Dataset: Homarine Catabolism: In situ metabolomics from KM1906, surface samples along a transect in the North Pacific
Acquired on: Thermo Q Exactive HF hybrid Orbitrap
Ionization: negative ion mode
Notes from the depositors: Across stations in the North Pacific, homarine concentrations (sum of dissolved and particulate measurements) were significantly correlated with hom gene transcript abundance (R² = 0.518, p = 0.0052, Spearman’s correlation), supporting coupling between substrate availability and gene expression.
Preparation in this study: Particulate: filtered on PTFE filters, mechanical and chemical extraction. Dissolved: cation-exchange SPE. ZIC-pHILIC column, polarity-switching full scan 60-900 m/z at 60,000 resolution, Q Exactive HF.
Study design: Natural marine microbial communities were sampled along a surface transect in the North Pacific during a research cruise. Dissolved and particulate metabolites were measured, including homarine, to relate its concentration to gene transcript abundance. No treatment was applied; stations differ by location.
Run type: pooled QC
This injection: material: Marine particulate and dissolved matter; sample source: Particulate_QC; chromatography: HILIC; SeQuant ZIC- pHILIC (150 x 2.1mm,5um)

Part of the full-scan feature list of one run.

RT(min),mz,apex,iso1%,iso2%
2.11,61.017,6.4e5,-,-
2.11,139.006,4.8e5,-,-
2.13,173.118,4.6e5,-,-
2.16,95.979,1.1e6,-,-
2.19,169.008,7.3e5,-,-
2.21,61.987,3.6e6,-,-
2.22,214.080,5.3e5,-,-
2.24,237.124,8.1e5,15,-
2.25,91.021,1.9e7,2,4
2.25,74.990,2.2e6,-,-
2.25,92.021,8.9e5,-,-
2.25,93.000,6.0e5,-,-
2.25,235.109,5.3e5,-,-
2.27,101.060,4.6e6,5,-
2.27,201.124,2.3e6,10,-
2.27,302.172,4.3e5,-,-
2.29,121.029,2.1e7,8,-
2.29,209.045,3.2e6,-,-
2.29,357.062,1.2e6,-,-
2.29,231.135,1.1e6,-,-
2.29,178.027,8.9e5,-,-
2.29,187.108,8.0e5,-,-
2.29,214.080,5.1e5,-,-
2.29,159.102,5.0e5,-,-
2.29,211.912,4.2e5,-,-
2.30,186.113,7.9e5,-,-
2.35,61.987,3.3e6,-,-
2.35,166.054,1.7e6,-,-
2.35,74.993,4.4e5,-,-
2.38,106.040,1.3e6,-,-
2.38,96.959,1.0e6,-,-
2.41,61.987,3.4e6,-,-
2.41,154.947,8.2e5,-,-
2.44,172.957,1.9e6,-,-
2.44,124.990,1.7e6,-,-
2.49,61.987,3.5e6,-,-
2.53,106.040,9.1e5,-,-
2.53,83.024,4.5e5,-,-
2.61,95.979,1.2e6,-,-
2.62,96.976,7.6e5,-,-
2.73,121.029,1.1e6,-,-
2.81,106.040,9.2e5,-,-
2.81,133.991,4.5e5,-,-
2.82,83.024,5.4e5,-,-
2.87,95.979,1.2e6,-,-
2.90,125.035,1.1e6,7,-
2.93,61.987,3.4e6,-,-
2.93,96.976,8.6e5,-,-
2.93,196.910,5.6e5,-,-
2.96,133.991,6.3e5,-,-
2.98,125.035,1.0e6,-,-
2.99,129.060,6.2e6,6,-
3.08,61.987,3.5e6,-,-
3.08,106.040,1.3e6,-,-
3.08,83.024,7.8e5,-,-
3.08,80.964,7.3e5,-,-
3.10,61.017,6.5e5,-,-
3.13,87.044,4.9e5,-,-
3.16,210.059,4.5e5,14,-
3.18,95.979,1.1e6,-,-
3.18,96.976,8.9e5,-,-
3.33,95.979,1.2e6,-,-
3.39,110.975,9.8e5,-,-
3.42,61.987,3.2e6,-,-
3.46,186.006,5.2e5,-,-
3.50,96.976,8.2e5,-,-
3.50,134.046,7.9e5,-,-
3.51,82.953,4.6e5,-,-
3.53,61.017,4.3e5,-,-
3.57,106.040,1.3e6,-,-
3.69,134.046,9.8e5,-,-
3.71,96.976,7.7e5,-,-
3.74,134.046,6.9e5,-,-
3.75,61.987,3.6e6,-,-
3.75,95.979,1.2e6,-,-
3.80,106.040,2.2e6,-,-
3.80,83.024,1.0e6,-,-
3.80,80.964,7.2e5,-,-
3.80,109.040,4.9e5,-,-
3.86,61.987,3.5e6,-,-
3.95,214.081,4.5e5,-,-
3.97,106.040,1.3e6,-,-
4.06,61.987,5.0e6,-,-
4.09,62.984,1.4e6,-,-
4.21,126.904,9.1e6,-,-
4.26,96.976,7.9e5,-,-
4.27,106.040,1.7e6,-,-
4.27,83.024,5.2e5,-,-
4.29,284.268,4.1e5,-,-
4.32,62.984,4.2e6,-,-
4.35,61.987,1.7e7,-,-
4.38,235.954,5.9e5,-,-
4.49,106.040,1.9e6,-,-
4.56,71.013,4.5e6,-,-
4.61,135.050,4.1e5,-,-
4.65,179.087,2.9e6,-,-
4.65,139.032,1.3e6,-,-
4.71,134.046,6.9e6,-,-
4.74,214.081,5.0e5,-,-
4.82,106.040,1.2e6,-,-
